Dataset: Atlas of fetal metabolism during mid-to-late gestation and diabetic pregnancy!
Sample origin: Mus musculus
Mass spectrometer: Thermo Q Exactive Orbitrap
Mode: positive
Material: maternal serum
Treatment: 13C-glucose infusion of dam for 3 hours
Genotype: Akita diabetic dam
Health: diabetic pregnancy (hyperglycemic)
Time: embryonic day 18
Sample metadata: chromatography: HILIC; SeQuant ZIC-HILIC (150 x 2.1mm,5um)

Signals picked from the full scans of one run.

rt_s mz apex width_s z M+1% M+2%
220 240.0704 1.8e4 13 - - -
223 250.1275 4.0e5 35 - - -
223 256.1475 2.5e5 38 - - -
223 218.1378 1.5e5 45 1 15 -
223 251.1309 1.5e5 35 - - -
223 252.1342 1.0e5 35 - - -
223 253.1374 8.0e4 35 - - -
223 213.0515 5.8e4 29 - - -
223 245.1486 5.5e4 92 - - -
223 126.0659 4.4e4 42 - - -
223 162.0544 3.8e4 32 - - -
223 384.1782 3.4e4 36 - - -
223 177.1114 2.5e4 93 - - -
223 189.1129 2.3e4 184 - - -
223 135.0752 2.0e4 26 - - -
226 171.0758 1.2e5 42 - - -
226 139.0419 5.9e4 29 - - -
226 90.0552 4.9e4 51 - - -
226 136.0614 4.9e4 32 - - -
226 371.1578 3.9e4 22 - - -
226 210.1328 3.8e4 35 - - -
226 182.0474 2.3e4 32 - - -
226 183.0411 2.3e4 48 - - -
226 363.1569 1.9e4 16 - - -
226 246.0963 1.6e4 23 - - -
226 236.1118 1.5e4 32 - - -
226 203.1018 1.5e4 48 - - -
226 380.0717 1.3e4 22 - - -
230 176.0699 2.9e5 29 1 10 -
230 146.0807 1.6e5 45 - - -
230 241.1536 1.4e5 118 1 14 -
230 176.0911 1.2e5 54 1 13 -
230 293.2573 4.3e4 32 - - -
230 186.0754 4.3e4 41 - - -
230 255.1436 3.9e4 48 - - -
230 234.9816 3.8e4 32 - - -
230 182.1017 3.5e4 42 - - -
230 215.1018 3.3e4 80 - - -
230 271.0920 2.6e4 51 - - -
230 156.0649 2.5e4 48 - - -
